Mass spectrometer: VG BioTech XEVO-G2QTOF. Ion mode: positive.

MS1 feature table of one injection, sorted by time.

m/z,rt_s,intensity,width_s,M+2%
207.156,684,2.0e2,13,-
236.961,684,1.9e2,13,-
349.181,685,3.0e2,8,-
287.890,685,2.8e2,16,-
254.147,685,2.5e2,8,-
226.170,686,1.4e2,11,-
236.144,686,1.7e2,8,-
235.185,686,1.5e2,4,-
195.121,686,1.2e2,20,-
104.106,687,3.5e2,31,-
142.094,687,1.8e2,16,-
567.168,688,1.5e2,6,-
279.098,688,1.3e2,6,-
534.320,690,2.8e2,5,-
479.823,690,2.0e2,6,-
611.198,690,1.3e2,8,-
942.605,691,3.0e2,7,-
855.566,691,2.8e2,3,-
501.839,691,2.7e2,5,-
409.271,691,2.4e2,8,-
167.036,691,2.4e2,6,-
788.632,691,1.7e2,4,-
139.962,691,1.7e2,6,-
512.800,691,1.7e2,7,-
100.078,691,1.1e2,8,-
789.620,692,1.8e2,4,-
282.222,692,1.7e2,9,-
745.598,692,1.7e2,9,-
523.845,692,1.6e2,12,-
182.963,692,1.2e2,8,-
142.098,692,1.2e2,5,-
88.508,692,1.1e2,11,-
854.581,692,3.4e2,9,-
788.598,692,3.2e2,5,-
112.015,692,2.4e2,3,-
351.190,692,2.0e2,9,-
142.960,692,1.9e2,8,-
811.528,692,1.6e2,8,-
354.416,692,1.2e2,8,-
766.531,693,3.2e2,8,-
202.176,693,2.4e2,3,-
942.641,693,2.1e2,7,-
897.564,693,2.1e2,7,-
679.446,693,1.9e2,11,-
590.409,694,2.0e2,7,-
235.184,694,1.8e2,5,-
159.968,694,1.5e2,4,-
920.686,694,1.1e2,6,-
130.158,694,3.7e2,11,-
391.279,694,3.0e2,5,-
367.191,694,2.5e2,16,-
512.811,694,2.0e2,11,-
494.813,694,1.9e2,18,-
236.138,694,1.4e2,5,-
200.168,694,1.1e2,6,-
568.473,695,3.1e2,7,-
854.559,695,2.8e2,13,-
480.421,695,2.7e2,5,-
287.886,695,2.2e2,8,-
187.126,695,1.8e2,12,-
508.471,695,1.3e2,4,-
810.514,695,1.2e2,6,-
413.311,696,2.5e2,8,-
112.020,696,2.2e2,7,-
464.436,696,1.8e2,3,-
413.303,698,3.5e2,5,-
354.404,698,2.0e2,8,-
212.129,698,1.5e2,9,-
399.206,698,1.1e2,6,-
142.956,698,1.0e2,5,-
349.183,699,1.8e2,10,-
182.190,699,1.8e2,10,-
337.211,699,1.7e2,8,-
139.990,699,1.6e2,10,-
163.993,699,1.2e2,6,-
181.984,699,1.0e2,9,-
282.909,699,2.3e2,6,-
154.991,699,2.2e2,8,-
353.206,699,2.0e2,5,-
129.066,699,1.9e2,5,-
136.020,699,1.4e2,12,-
236.963,699,1.1e2,7,-
367.183,700,2.4e2,8,-
420.317,700,1.6e2,9,-
429.231,700,1.5e2,7,-
368.182,700,1.2e2,8,-
351.197,701,3.0e2,7,-
200.163,701,1.5e2,4,-
423.253,701,1.3e2,9,-
284.909,701,1.2e2,9,-
336.051,701,1.2e2,9,-
365.177,701,1.7e2,8,-
420.329,701,1.2e2,5,-
282.912,702,2.4e2,4,-
207.158,702,2.3e2,10,-
149.025,702,1.4e2,13,-
399.187,702,1.3e2,8,-
255.159,702,1.2e2,11,-
114.090,702,1.2e2,8,-
565.154,703,2.6e2,14,-
367.189,703,2.4e2,4,-
369.214,703,1.1e2,6,-
422.247,703,2.7e2,8,-
236.144,703,2.5e2,12,-
251.188,703,2.0e2,12,-
186.979,703,1.8e2,10,-
181.989,703,1.7e2,15,-
254.154,705,2.5e2,17,-
102.075,705,1.5e2,7,-
109.523,705,1.3e2,17,-
349.175,707,3.6e2,11,-
200.996,707,3.1e2,11,-
112.084,707,2.4e2,6,-
413.173,707,2.0e2,6,-
347.181,707,1.3e2,4,-
337.206,707,1.3e2,8,-
321.132,707,1.3e2,3,-
391.285,707,1.1e2,10,-
102.092,707,1.1e2,9,-
234.953,707,1.1e2,6,-
457.265,708,1.7e2,5,-
139.965,708,1.6e2,10,-
251.184,708,1.6e2,7,-
367.198,708,1.3e2,10,-
379.156,708,1.3e2,15,-
149.020,708,1.5e2,6,-
223.990,709,2.3e2,13,-
90.005,709,1.7e2,6,-
200.165,709,1.7e2,2,-
139.986,709,1.2e2,11,-
813.497,710,2.9e2,4,-
637.399,710,2.9e2,5,-
494.806,710,2.0e2,8,-
353.207,710,1.6e2,9,-
140.993,710,1.4e2,6,-
236.970,710,1.3e2,6,-
226.172,710,1.3e2,13,-
365.172,710,2.5e2,14,-
234.961,710,2.0e2,8,-
182.961,710,1.6e2,17,-
236.139,711,1.8e2,7,-
279.097,711,1.5e2,6,-
226.185,711,1.5e2,6,-
142.100,711,1.3e2,6,-
226.181,712,1.5e2,12,-
504.806,714,3.3e2,7,-
354.411,714,2.6e2,25,-
235.183,714,2.0e2,18,-
142.961,714,1.6e2,14,-
233.080,714,1.5e2,11,-
881.612,715,2.7e2,3,-
493.839,715,2.6e2,8,-
527.318,715,2.4e2,5,-
273.167,715,1.2e2,8,-
969.664,715,3.0e2,7,-
515.853,715,2.4e2,12,-
163.990,715,2.0e2,10,-
537.864,715,1.6e2,8,-
254.145,715,1.3e2,5,-
839.565,715,1.2e2,9,-
570.847,715,1.2e2,7,-
548.835,716,2.0e2,8,-
883.593,716,1.7e2,7,-
104.103,716,1.6e2,8,-
504.310,717,3.3e2,9,-
142.096,717,1.6e2,11,-
927.630,717,1.5e2,8,-
926.617,717,1.5e2,8,-
548.839,717,1.4e2,7,-
728.565,717,1.1e2,7,-
881.578,717,2.9e2,7,-
367.184,717,2.4e2,5,-
617.455,717,2.0e2,7,-
728.591,717,2.0e2,8,-
926.647,717,1.6e2,8,-
365.152,717,1.3e2,3,-
90.008,718,3.2e2,5,-
526.811,718,1.8e2,7,-
706.513,718,1.7e2,4,-
750.532,718,1.6e2,8,-
351.192,719,2.2e2,12,-
548.343,719,1.8e2,13,-
97.968,719,1.5e2,18,-
596.508,719,1.4e2,7,-
187.122,719,1.2e2,5,-
282.223,719,1.1e2,12,-
661.458,719,3.3e2,8,-
236.957,719,2.7e2,5,-
925.601,719,2.7e2,5,-
617.428,719,2.1e2,7,-
772.610,719,2.0e2,7,-
641.536,719,1.7e2,6,-
684.569,719,1.5e2,8,-
350.187,719,1.1e2,4,-
240.157,721,3.2e2,7,-
485.355,721,3.0e2,6,-
158.116,721,2.9e2,6,-
705.507,721,2.6e2,7,-
170.097,721,2.3e2,4,-
235.177,721,1.3e2,12,-
